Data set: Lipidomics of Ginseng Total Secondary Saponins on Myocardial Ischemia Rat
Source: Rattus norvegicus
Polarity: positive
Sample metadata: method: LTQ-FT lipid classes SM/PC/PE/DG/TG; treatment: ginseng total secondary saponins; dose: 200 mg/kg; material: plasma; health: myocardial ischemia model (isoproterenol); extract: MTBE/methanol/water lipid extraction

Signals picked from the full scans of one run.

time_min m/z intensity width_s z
2.93 870.408 3.4e4 4 2
3.24 696.538 1.0e5 7 1
3.26 701.493 6.4e4 7 1
3.26 679.511 5.5e4 7 1
3.36 792.596 2.0e4 6 1
3.38 814.577 5.0e4 6 1
3.38 809.622 4.5e4 6 1
3.44 453.344 2.3e4 6 2
3.90 415.169 2.1e4 10 1
4.24 412.246 5.2e4 4 -
4.72 435.167 3.1e4 5 1
4.80 412.246 3.5e5 4 1
4.80 814.577 4.2e4 4 1
4.80 701.493 4.1e4 6 -
4.95 412.246 2.3e6 6 1
4.95 823.484 2.4e5 4 1
4.95 434.228 1.3e5 6 1
5.32 426.322 1.2e5 4 1
5.53 590.237 3.0e5 4 1
5.94 783.427 3.9e4 4 1
5.94 543.261 3.1e4 6 1
5.97 432.238 6.9e4 6 1
5.97 483.249 4.2e4 5 1
5.97 460.269 2.0e4 6 1
6.37 594.160 1.1e5 7 1
6.39 814.577 2.0e4 33 1
6.40 701.493 3.4e4 34 1
6.87 479.262 2.0e5 7 1
6.87 474.306 1.8e5 5 1
6.87 502.338 4.5e4 6 1
6.87 525.317 3.5e4 5 1
6.93 468.309 9.1e4 7 1
7.05 542.324 5.0e4 7 1
7.13 518.324 6.3e4 7 1
7.23 478.322 4.0e4 9 1
7.24 702.497 2.5e4 32 1
7.24 815.581 2.0e4 24 -
7.26 494.324 3.1e5 9 1
7.28 638.330 2.2e4 8 1
7.31 701.493 6.0e4 31 -
7.34 814.577 4.3e4 30 -
7.42 574.337 4.6e4 7 1
7.42 579.293 3.7e4 9 -
7.42 1039.672 2.6e4 5 -
7.48 482.324 1.9e5 7 1
7.48 479.410 3.6e4 7 -
7.51 696.538 4.9e4 29 -
7.51 809.622 3.0e4 23 -
7.52 590.321 5.2e4 5 -
7.55 568.340 1.2e6 6 1
7.55 508.339 4.2e4 5 -
7.57 520.326 1.1e5 4 1
7.57 520.361 3.3e4 7 -
7.58 542.322 1.6e5 11 1
7.61 520.340 5.3e6 9 1
7.61 1039.673 3.3e5 7 1
7.63 1063.673 3.7e5 7 1
7.63 544.312 4.4e4 6 -
7.63 544.356 3.8e4 6 -
7.64 1087.674 1.4e5 6 1
7.66 544.340 4.2e6 8 1
7.67 566.322 1.2e5 5 -
7.69 478.293 7.1e4 5 -
7.72 498.283 5.5e4 5 -
7.72 809.623 4.2e4 15 -
7.73 502.293 7.5e4 5 -
7.75 522.347 4.4e4 6 -
7.76 508.340 3.3e5 5 1
7.76 496.326 7.4e4 5 1
7.76 696.538 5.1e4 10 -
7.76 496.302 2.5e4 5 -
7.78 496.323 3.7e4 8 -
7.81 496.340 4.7e6 7 1
7.81 991.673 2.1e5 5 1
7.81 518.322 1.5e5 7 -
7.81 679.511 2.6e4 11 -
7.85 570.355 6.9e4 6 1
7.85 486.291 6.7e4 6 -
7.88 986.594 8.7e4 5 -
7.88 507.269 8.2e4 6 -
7.90 502.314 8.8e5 8 1
7.90 485.287 3.3e5 8 -
7.93 454.293 4.1e4 7 -
7.93 1002.604 3.4e4 4 -
7.94 980.620 3.6e5 4 1
7.96 498.347 3.2e5 5 -
7.96 518.322 2.5e5 13 -
7.96 496.357 8.9e4 9 1
7.96 497.373 3.5e4 5 -
7.97 497.331 9.0e4 8 -
7.99 496.391 7.9e4 5 -
7.99 496.398 5.0e4 7 -
7.99 496.288 4.1e4 5 -
8.00 496.363 8.3e4 10 -
8.00 496.309 5.3e4 9 -
8.00 496.403 4.9e4 5 -
8.00 496.274 3.6e4 10 -
8.00 496.279 3.5e4 9 -
8.02 991.672 3.3e6 7 1
8.03 496.339 1.6e7 10 1
8.06 546.356 1.0e5 15 -
8.08 949.626 1.7e5 5 1
8.11 454.293 2.4e5 7 -
8.14 964.589 4.2e4 4 -
8.14 570.356 3.4e4 5 -
8.17 1006.636 1.5e5 8 1
8.20 528.330 2.2e6 6 1
8.20 511.303 3.3e5 8 1
8.20 1038.626 1.9e5 5 -
8.21 538.350 3.4e5 6 1
8.21 533.285 1.2e5 5 -
8.24 522.341 5.3e4 6 -
8.26 1032.652 1.1e5 6 1
8.27 426.358 8.7e4 8 -
8.27 545.341 5.0e4 6 -
8.27 522.317 1.8e4 4 -
8.29 522.389 1.9e4 11 -
8.32 522.355 5.4e6 7 1
8.32 544.337 2.0e5 8 -
8.32 1043.704 1.6e5 6 -
8.32 523.345 3.3e4 5 -
8.38 482.361 4.5e5 7 1
8.39 548.371 3.1e4 6 -
8.41 480.345 9.0e4 8 -
8.42 480.309 5.1e5 7 1
8.42 502.291 3.3e4 6 -
8.44 420.259 3.6e5 5 1
8.44 403.233 2.2e5 5 1
8.44 827.440 1.9e5 5 1
8.44 425.215 9.9e4 5 1
8.44 822.484 8.8e4 5 1
8.44 448.290 8.2e4 5 -
8.44 572.371 6.6e4 6 -
8.44 843.414 4.3e4 4 -
8.44 679.511 3.1e4 42 -
8.45 471.270 3.3e4 5 -
8.47 702.442 1.2e5 6 1
8.50 707.397 8.8e4 6 1
8.56 510.355 5.9e5 7 1
8.56 532.337 3.9e4 7 -
8.58 548.371 2.4e5 6 1
8.59 564.366 5.5e4 10 -
8.59 814.577 4.7e4 21 -
8.64 815.581 2.7e4 18 -
8.66 508.376 3.1e5 8 1
8.67 701.493 5.9e4 24 1
8.67 506.361 2.1e4 6 -
8.72 552.366 1.4e5 9 1
8.78 536.371 3.8e4 7 -
8.83 524.356 5.3e4 6 -
8.86 1047.736 1.4e5 6 1
8.87 524.387 3.5e4 5 -
8.87 524.330 2.0e4 9 -
8.90 524.349 5.3e4 8 -
8.90 792.596 3.0e4 13 -
8.92 696.538 5.4e4 15 -
8.93 809.622 4.8e4 16 1
8.96 482.324 4.4e4 5 -
9.01 525.360 4.7e4 4 -
9.04 524.371 1.9e7 8 -
9.04 526.378 4.9e5 8 -
9.04 546.353 3.2e5 9 1
9.05 1047.682 9.3e4 6 -
9.07 524.322 5.7e4 8 -
9.08 525.374 5.0e6 8 -
9.08 1047.736 2.4e6 6 1
9.08 524.357 2.9e5 9 -
9.08 524.349 1.6e5 7 -
9.08 524.386 1.5e5 8 1
9.08 524.347 1.4e5 6 -
9.08 524.398 1.3e5 7 1
9.08 524.354 1.0e5 9 -
9.08 524.409 8.0e4 5 -
9.08 524.405 7.5e4 5 -
9.08 524.415 5.9e4 7 -
9.08 524.411 5.9e4 7 -
9.08 524.429 5.8e4 7 -
9.08 524.290 5.6e4 7 -
9.08 524.327 5.5e4 6 -
9.08 524.313 4.9e4 7 -
9.08 524.468 4.4e4 6 -
9.10 1048.687 7.0e4 7 -
9.10 524.489 5.1e4 7 -
9.13 1089.747 1.0e6 4 1
9.13 566.363 2.3e5 4 -
9.17 566.366 6.2e5 6 -
9.20 569.390 1.7e5 11 -
9.22 566.298 8.8e4 10 -
9.22 566.443 7.5e4 12 -
9.23 567.374 2.0e5 5 -
9.23 566.415 1.8e5 8 -
9.23 566.339 1.1e5 11 -
9.23 566.310 9.6e4 7 -
9.23 566.432 9.5e4 11 -
9.23 566.427 9.0e4 12 -
9.23 566.484 7.8e4 13 -
9.23 566.516 7.3e4 12 -
9.25 1131.758 1.8e6 10 1
9.26 566.381 2.3e7 12 1
9.28 567.369 1.8e5 5 -
